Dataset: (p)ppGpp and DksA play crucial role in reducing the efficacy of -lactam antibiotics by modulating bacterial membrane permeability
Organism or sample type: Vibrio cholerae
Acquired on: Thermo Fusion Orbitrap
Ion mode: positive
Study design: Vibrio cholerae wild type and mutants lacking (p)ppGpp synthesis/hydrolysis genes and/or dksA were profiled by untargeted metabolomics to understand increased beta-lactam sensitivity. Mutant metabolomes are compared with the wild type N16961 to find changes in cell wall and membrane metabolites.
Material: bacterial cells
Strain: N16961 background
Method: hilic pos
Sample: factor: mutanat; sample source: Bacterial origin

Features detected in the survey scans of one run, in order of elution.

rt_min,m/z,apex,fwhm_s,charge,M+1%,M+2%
4.56,708.351,6.1e3,21,-,-,-
4.56,365.707,5.6e3,43,-,-,-
4.56,553.369,5.4e3,69,-,-,-
4.56,260.160,5.2e3,12,-,-,-
4.56,99.081,5.0e3,67,-,-,-
4.56,540.517,4.9e3,30,-,-,-
4.56,539.726,4.3e3,18,-,-,-
4.58,241.998,3.3e4,21,-,-,-
4.58,468.582,2.3e4,30,-,-,-
4.58,103.054,2.0e4,23,-,-,-
4.58,394.076,1.7e4,19,-,-,-
4.58,542.514,1.5e4,25,-,-,-
4.58,226.024,1.5e4,16,-,-,-
4.58,149.060,1.4e4,18,-,-,-
4.58,118.065,9.8e3,25,-,-,-
4.58,391.944,9.5e3,19,-,-,-
4.58,528.538,9.2e3,32,-,-,-
4.58,636.416,8.4e3,27,-,-,-
4.58,361.712,8.1e3,34,-,-,-
4.58,267.111,7.5e3,28,-,-,-
4.58,437.642,7.5e3,44,-,-,-
4.58,372.249,7.4e3,16,-,-,-
4.58,131.049,7.3e3,18,-,-,-
4.58,602.470,7.3e3,25,-,-,-
4.58,320.009,6.5e3,16,-,-,-
4.58,600.473,6.4e3,18,-,-,-
4.58,170.129,5.9e3,44,-,-,-
4.58,421.669,5.9e3,43,-,-,-
4.58,522.597,5.8e3,82,-,-,-
4.58,469.872,5.8e3,11,-,-,-
4.58,631.713,5.8e3,12,-,-,-
4.58,559.778,5.8e3,18,-,-,-
4.58,197.128,5.3e3,14,-,-,-
4.58,305.066,5.2e3,21,-,-,-
4.58,543.804,5.1e3,9,-,-,-
4.58,633.711,4.8e3,12,-,-,-
4.58,301.954,4.8e3,16,-,-,-
4.58,511.575,4.6e3,23,-,-,-
4.58,682.487,4.4e3,43,-,-,-
4.61,222.097,2.2e4,21,-,-,-
4.61,332.331,1.0e4,25,-,-,-
4.61,116.053,8.5e3,199,-,-,-
4.61,243.996,5.1e3,18,-,-,-
4.64,584.933,3.1e4,18,-,-,-
4.64,231.134,2.6e4,9,-,-,-
4.64,289.187,2.4e4,9,-,-,-
4.64,304.300,2.4e4,16,-,-,-
4.64,274.274,2.2e4,14,-,-,-
4.64,180.102,2.0e4,23,-,-,-
4.64,583.949,1.9e4,12,-,-,-
4.64,566.922,1.5e4,16,-,-,-
4.64,607.949,1.4e4,19,-,-,-
4.64,302.305,1.2e4,23,-,-,-
4.64,430.244,9.5e3,115,-,-,-
4.64,248.097,8.3e3,94,-,-,-
4.64,467.874,8.3e3,19,-,-,-
4.64,685.204,6.2e3,130,-,-,-
4.64,839.289,6.1e3,43,-,-,-
4.64,354.942,6.0e3,11,-,-,-
4.67,244.079,4.3e4,19,-,-,-
4.67,333.986,2.6e4,21,-,-,-
4.67,407.918,2.0e4,21,-,-,-
4.67,409.916,1.6e4,21,-,-,-
4.67,721.507,1.5e4,25,1,61,-
4.67,318.012,1.5e4,21,-,-,-
4.67,483.848,1.5e4,19,-,-,-
4.67,481.851,1.3e4,23,-,-,-
4.67,335.983,1.3e4,21,-,-,-
4.67,302.150,1.2e4,11,-,-,-
4.67,290.171,1.1e4,28,-,-,-
4.67,262.051,1.1e4,21,-,-,-
4.67,192.040,1.1e4,21,-,-,-
4.67,166.072,9.1e3,11,-,-,-
4.67,393.942,7.7e3,18,-,-,-
4.67,557.781,7.2e3,18,-,-,-
4.67,317.182,7.1e3,18,-,-,-
4.67,204.028,6.9e3,11,-,-,-
4.67,205.086,6.2e3,30,-,-,-
4.67,523.173,4.9e3,21,-,-,-
4.70,204.087,3.7e4,20,-,-,-
4.70,208.014,3.4e4,21,-,-,-
4.70,353.827,2.6e4,7,-,-,-
4.70,279.894,2.1e4,7,-,-,-
4.70,246.145,1.8e4,14,-,-,-
4.70,337.853,1.6e4,7,-,-,-
4.70,334.176,1.3e4,27,-,-,-
4.70,157.076,1.2e4,21,-,-,-
4.70,485.846,9.6e3,16,-,-,-
4.70,738.528,7.2e3,34,-,-,-
4.70,701.410,6.4e3,60,-,-,-
4.70,346.223,6.3e3,14,-,-,-
4.70,138.055,6.1e3,46,-,-,-
4.70,314.217,5.7e3,62,-,-,-
4.73,188.071,3.9e4,23,1,16,-
4.73,611.943,1.4e4,18,-,-,-
4.73,186.076,9.1e3,32,-,-,-
4.73,460.269,7.9e3,11,-,-,-
4.73,233.150,5.5e3,34,-,-,-
4.76,159.092,4.3e4,23,1,14,-
4.76,425.276,9.7e3,43,-,-,-
4.76,282.222,8.5e3,149,-,-,-
4.76,218.092,8.1e3,18,-,-,-
4.76,158.084,6.3e3,16,-,-,-
4.76,219.076,6.0e3,18,-,-,-
4.76,243.060,5.7e3,12,-,-,-
4.76,716.523,5.6e3,58,-,-,-
4.76,131.082,4.4e3,14,-,-,-
4.79,162.076,6.1e4,12,1,6,-
4.79,144.066,1.8e4,11,-,-,-
4.79,300.094,1.3e4,12,-,-,-
4.79,133.099,7.5e3,35,-,-,-
4.79,320.039,7.3e3,14,-,-,-
4.79,419.967,7.0e3,16,-,-,-
4.79,294.145,6.9e3,12,-,-,-
4.79,356.352,5.4e3,51,-,-,-
4.79,116.017,5.0e3,20,-,-,-
4.82,619.782,1.7e4,18,-,-,-
4.82,244.166,1.6e4,23,-,-,-
4.82,282.083,1.4e4,14,-,-,-
4.82,202.144,8.7e3,20,-,-,-
4.82,366.892,4.6e3,18,-,-,-
4.82,151.096,4.5e3,16,-,-,-
4.82,329.173,4.4e3,20,-,-,-
4.85,153.041,5.9e4,9,-,-,-
4.85,360.995,2.2e4,7,-,-,-
4.85,182.118,7.3e3,51,-,-,-
4.85,597.790,7.3e3,12,-,-,-
4.85,688.491,6.1e3,85,-,-,-
4.85,338.050,5.7e3,11,-,-,-
4.88,153.979,6.8e4,7,-,-,-
4.88,195.005,6.7e4,7,-,-,-
4.88,89.507,5.1e4,11,-,-,-
4.88,174.957,3.8e4,9,-,-,-
4.88,373.995,3.6e4,7,-,-,-
4.88,447.928,3.6e4,12,-,-,-
4.88,110.020,3.3e4,9,-,-,-
4.88,171.959,3.1e4,9,-,-,-
4.88,415.022,2.9e4,9,-,-,-
4.88,175.985,2.9e4,7,-,-,-
4.88,570.917,2.8e4,23,-,-,-
4.88,131.930,2.8e4,9,-,-,-
4.88,144.982,2.6e4,21,-,-,-
4.88,449.925,2.5e4,11,-,-,-
4.88,198.001,2.4e4,12,-,-,-
4.88,156.975,2.4e4,7,-,-,-
4.88,248.043,2.3e4,12,-,-,-
4.88,215.011,2.2e4,12,-,-,-
4.88,263.024,1.8e4,20,-,-,-
4.88,212.925,1.5e4,7,-,-,-
4.88,521.860,1.4e4,12,-,-,-
4.88,523.857,1.4e4,16,-,-,-
4.88,139.988,1.2e4,14,-,-,-
4.88,159.970,1.2e4,20,-,-,-
4.88,250.038,8.8e3,16,-,-,-
4.88,240.765,8.2e3,12,-,-,-
4.88,657.087,8.1e3,11,-,-,-
4.88,525.855,7.5e3,12,-,-,-
4.88,217.118,7.5e3,7,-,-,-
4.88,505.887,7.0e3,12,-,-,-
4.88,280.163,6.1e3,73,-,-,-
4.91,196.144,1.1e4,20,-,-,-
4.91,663.105,1.1e4,14,-,-,-
4.91,693.715,9.6e3,16,-,-,-
4.91,509.873,8.1e3,21,-,-,-
4.91,437.939,7.0e3,14,-,-,-
4.91,900.877,5.3e3,11,-,-,-
4.91,661.767,5.0e3,14,-,-,-
4.91,581.101,4.5e3,16,-,-,-
4.94,269.088,7.0e4,7,-,-,-
4.94,433.943,6.3e4,20,1,8,48
4.94,733.996,5.8e4,11,-,-,-
4.94,285.096,5.7e4,16,-,-,-
4.94,731.999,4.5e4,14,-,-,-
4.94,380.014,4.5e4,18,-,-,-
4.94,735.994,4.1e4,11,-,-,-
4.94,679.079,3.9e4,14,1,27,49
4.94,276.108,3.8e4,11,-,-,-
4.94,711.070,3.7e4,16,-,-,-
4.94,643.102,3.6e4,14,-,-,-
4.94,753.012,3.5e4,14,1,19,82
4.94,323.052,3.1e4,21,1,35,-
4.94,529.876,2.9e4,20,-,-,-
4.94,543.853,2.8e4,18,-,-,-
4.94,737.990,2.8e4,23,-,-,-
4.94,730.002,2.6e4,18,-,-,-
4.94,627.129,2.3e4,16,-,-,-
4.94,758.920,2.1e4,14,-,-,-
4.94,737.038,2.0e4,14,-,-,-
4.94,314.064,1.9e4,12,-,-,-
4.94,417.969,1.8e4,16,-,-,-
4.94,547.847,1.7e4,18,-,-,-
4.94,469.920,1.7e4,20,-,-,-
4.94,153.054,1.6e4,16,-,-,-
4.94,828.942,1.6e4,16,-,-,-
4.94,382.011,1.5e4,18,-,-,-
4.94,471.917,1.5e4,18,-,-,-
4.94,739.035,1.3e4,9,-,-,-
4.94,826.945,1.3e4,14,-,-,-
4.94,334.161,1.2e4,25,-,-,-
4.94,810.970,1.2e4,12,-,-,-
4.94,812.968,1.1e4,11,-,-,-
4.94,902.874,7.9e3,14,-,-,-
4.94,781.846,7.5e3,36,-,-,-
4.94,431.955,7.4e3,16,-,-,-
4.94,175.144,4.8e3,12,-,-,-
4.94,206.139,4.3e3,16,-,-,-
4.97,589.173,3.0e4,16,-,-,-
4.97,527.879,2.4e4,20,-,-,-
4.97,344.037,2.4e4,20,-,-,-
4.97,453.946,1.5e4,16,-,-,-
4.97,423.006,1.3e4,16,-,-,-
4.97,460.962,1.3e4,16,-,-,-
4.97,531.873,1.2e4,18,-,-,-
4.97,621.780,1.1e4,20,-,-,-
4.97,455.943,1.1e4,16,-,-,-
4.97,601.812,1.0e4,16,-,-,-
4.97,695.712,1.0e4,16,-,-,-
4.97,886.900,9.9e3,11,-,-,-
4.97,605.806,9.0e3,16,-,-,-
4.97,904.871,8.9e3,12,-,-,-
4.97,513.902,8.4e3,14,-,-,-
4.97,146.118,8.2e3,14,-,-,-
4.97,757.007,8.2e3,11,-,-,-
4.97,769.645,6.9e3,16,-,-,-
4.97,511.905,6.8e3,16,-,-,-
4.97,623.778,6.7e3,12,-,-,-
4.97,884.903,6.1e3,11,-,-,-
4.97,675.744,5.9e3,16,-,-,-
4.97,753.671,5.6e3,16,-,-,-
4.97,827.604,5.1e3,12,-,-,-
4.97,100.076,4.8e3,16,-,-,-
5.00,211.069,5.5e4,9,-,-,-
5.00,221.128,5.2e4,28,1,15,-
5.00,545.850,3.5e4,20,-,-,-
5.00,244.111,2.9e4,21,-,-,-
5.00,130.050,2.7e4,12,-,-,-
5.00,459.281,1.7e4,9,-,-,-
5.00,603.808,1.6e4,16,-,-,-
5.00,677.741,1.1e4,16,-,-,-
5.00,160.116,1.0e4,16,-,-,-
5.00,183.149,7.8e3,14,-,-,-
5.00,507.876,6.4e3,7,-,-,-
5.00,663.764,6.2e3,12,-,-,-
5.03,242.284,1.9e4,78,1,23,-
5.03,394.197,1.6e4,12,-,-,-
5.03,567.278,1.2e4,11,-,-,-
5.03,374.229,1.0e4,32,-,-,-
5.03,330.203,5.9e3,20,-,-,-
5.03,409.272,4.9e3,80,-,-,-
5.03,131.082,4.6e3,20,-,-,-
5.06,174.953,3.8e4,7,-,-,-
5.06,195.005,3.7e4,9,-,-,-
5.06,228.171,3.5e4,18,-,-,-
5.06,198.004,3.4e4,9,-,-,-
5.06,157.975,1.9e4,7,-,-,-
5.06,335.883,1.1e4,34,-,-,-
5.06,187.108,6.3e3,21,-,-,-
5.09,286.122,1.3e4,16,-,-,-
5.09,297.217,1.3e4,110,-,-,-
5.09,142.086,1.2e4,21,-,-,-
5.09,204.159,5.5e3,18,-,-,-
5.09,293.175,5.0e3,39,-,-,-
5.12,247.094,6.1e4,90,-,-,-
5.12,232.902,3.5e4,11,-,-,-
5.12,290.860,3.4e4,9,-,-,-
5.12,268.878,3.0e4,9,-,-,-
5.12,306.834,2.9e4,9,-,-,-
5.12,216.928,2.9e4,9,-,-,-
5.12,178.972,2.8e4,9,-,-,-
5.12,198.007,2.1e4,7,-,-,-
5.12,364.793,2.0e4,9,-,-,-
5.12,297.058,1.8e4,124,-,-,-
5.12,203.139,1.7e4,9,-,-,-
5.12,308.832,1.5e4,7,-,-,-
5.12,252.904,1.5e4,7,-,-,-
5.12,382.764,1.5e4,7,-,-,-
5.12,380.767,1.4e4,9,-,-,-
5.12,366.790,1.3e4,9,-,-,-
5.12,270.876,1.2e4,7,-,-,-
5.12,456.697,1.2e4,9,-,-,-
5.12,276.155,1.2e4,27,-,-,-
5.12,440.723,1.0e4,11,-,-,-
5.12,223.083,9.5e3,30,-,-,-
5.12,274.886,8.3e3,9,-,-,-
5.12,588.588,6.0e3,11,-,-,-
5.12,309.247,4.9e3,21,-,-,-
5.15,269.088,6.1e4,7,-,-,-
5.15,302.196,5.3e4,9,-,-,-
5.15,300.138,4.4e4,16,1,14,-
5.15,735.993,4.3e4,7,-,-,-
5.15,394.290,2.5e4,20,-,-,-
5.15,434.313,2.1e4,14,-,-,-
5.15,314.208,1.9e4,7,-,-,-
5.15,798.782,1.9e4,23,-,-,-
5.15,130.159,1.8e4,220,-,-,-
5.15,800.779,1.2e4,23,-,-,-
5.15,189.123,9.8e3,28,-,-,-
5.15,101.060,9.6e3,207,-,-,-
5.15,759.881,9.1e3,36,-,-,-
5.15,859.573,7.5e3,16,-,-,-
5.15,813.720,7.2e3,21,-,-,-
5.15,414.215,7.1e3,7,-,-,-
5.15,805.734,5.7e3,30,-,-,-
5.15,388.342,5.5e3,12,-,-,-
5.15,841.602,5.0e3,9,-,-,-
5.15,178.123,4.9e3,12,-,-,-
5.15,381.217,4.8e3,18,-,-,-
5.18,144.102,2.8e4,12,-,-,-
5.18,821.708,8.7e3,25,-,-,-
5.18,134.118,7.5e3,12,-,-,-
5.18,136.105,6.1e3,12,-,-,-
5.18,826.664,6.0e3,21,-,-,-
5.21,176.139,2.3e4,7,-,-,-
5.21,331.198,9.0e3,9,-,-,-
5.21,861.570,8.6e3,30,-,-,-
5.21,116.017,5.4e3,9,-,-,-
5.21,158.096,5.4e3,9,-,-,-
5.24,300.192,3.9e4,18,1,19,-
5.24,336.691,3.6e4,14,-,-,-
5.24,117.139,1.4e4,133,-,-,-
5.24,840.641,1.1e4,21,-,-,-
5.24,225.970,9.7e3,13,-,-,-
5.24,299.903,9.2e3,18,-,-,-
5.24,836.646,9.2e3,23,-,-,-
5.24,454.605,8.4e3,18,-,-,-
5.24,98.919,7.7e3,124,-,-,-
5.24,207.113,7.1e3,11,-,-,-
5.24,864.528,6.7e3,20,-,-,-
5.24,100.112,6.4e3,48,-,-,-
5.24,414.618,6.3e3,16,-,-,-
5.24,380.673,6.3e3,14,-,-,-
5.24,192.175,6.3e3,64,-,-,-
5.24,269.211,4.5e3,16,-,-,-
5.24,368.241,4.4e3,11,-,-,-
5.27,472.350,2.2e4,7,-,-,-
5.27,402.235,1.8e4,7,-,-,-
5.27,96.922,1.7e4,68,-,-,-
5.27,246.145,1.6e4,25,-,-,-
5.27,361.208,1.3e4,11,-,-,-
5.27,264.253,6.1e3,57,-,-,-
5.27,300.722,5.2e3,25,-,-,-
5.27,306.243,5.2e3,30,-,-,-
5.27,99.117,4.7e3,52,-,-,-
5.30,260.161,7.1e4,11,1,13,-
5.30,570.917,6.8e4,7,-,-,-
5.30,171.960,6.3e4,11,-,-,-
5.30,174.957,6.1e4,11,-,-,-
5.30,715.064,6.0e4,7,-,-,-
5.30,711.070,5.6e4,16,-,-,-
5.30,89.507,5.0e4,9,-,-,-
5.30,184.933,4.1e4,11,-,-,-
5.30,215.011,3.9e4,11,-,-,-
5.30,175.985,3.9e4,9,-,-,-
5.30,131.930,3.5e4,11,-,-,-
5.30,611.943,3.3e4,5,-,-,-
5.30,104.053,3.2e4,13,-,-,-
5.30,156.975,3.2e4,9,-,-,-
5.30,144.982,3.1e4,7,-,-,-
5.30,709.073,3.0e4,5,-,-,-
5.30,198.001,3.0e4,9,-,-,-
5.30,111.985,2.9e4,11,-,-,-
5.30,239.954,2.7e4,9,-,-,-
5.30,79.990,2.5e4,11,-,-,-
5.30,159.970,2.3e4,9,-,-,-
5.30,202.994,2.1e4,9,-,-,-
5.30,297.240,2.1e4,23,-,-,-
5.30,139.988,2.1e4,7,-,-,-
5.30,310.902,2.1e4,11,-,-,-
5.30,154.990,2.0e4,11,-,-,-
5.30,113.964,2.0e4,11,-,-,-
5.30,212.925,1.9e4,7,-,-,-
5.30,574.911,1.8e4,9,-,-,-
5.30,630.938,1.7e4,9,-,-,-
5.30,146.980,1.6e4,11,-,-,-
5.30,298.725,1.5e4,16,-,-,-
5.30,148.043,1.4e4,14,-,-,-
5.30,205.862,1.3e4,7,-,-,-
5.30,177.981,1.3e4,11,-,-,-
5.30,104.992,1.3e4,11,-,-,-
5.30,738.952,1.2e4,13,-,-,-
5.30,607.922,1.2e4,9,-,-,-
5.30,283.225,1.2e4,25,-,-,-
5.30,215.125,1.1e4,41,-,-,-
5.30,740.949,1.1e4,16,-,-,-
5.30,207.859,1.0e4,18,-,-,-
5.30,115.087,9.6e3,5,-,-,-
5.30,761.878,9.5e3,37,-,-,-
5.30,141.102,9.2e3,7,-,-,-
5.30,356.684,7.3e3,29,-,-,-
5.30,763.876,6.4e3,7,-,-,-
5.30,335.870,5.4e3,7,-,-,-
5.30,102.055,5.4e3,14,-,-,-
5.33,733.996,5.9e4,9,-,-,-
5.33,732.000,5.1e4,9,-,-,-
5.33,735.994,4.9e4,9,-,-,-
5.33,588.927,4.8e4,7,-,-,-
5.33,754.926,4.0e4,11,-,-,-
5.33,756.923,3.3e4,11,-,-,-
5.33,752.929,3.3e4,11,-,-,-
5.33,737.991,2.8e4,7,-,-,-
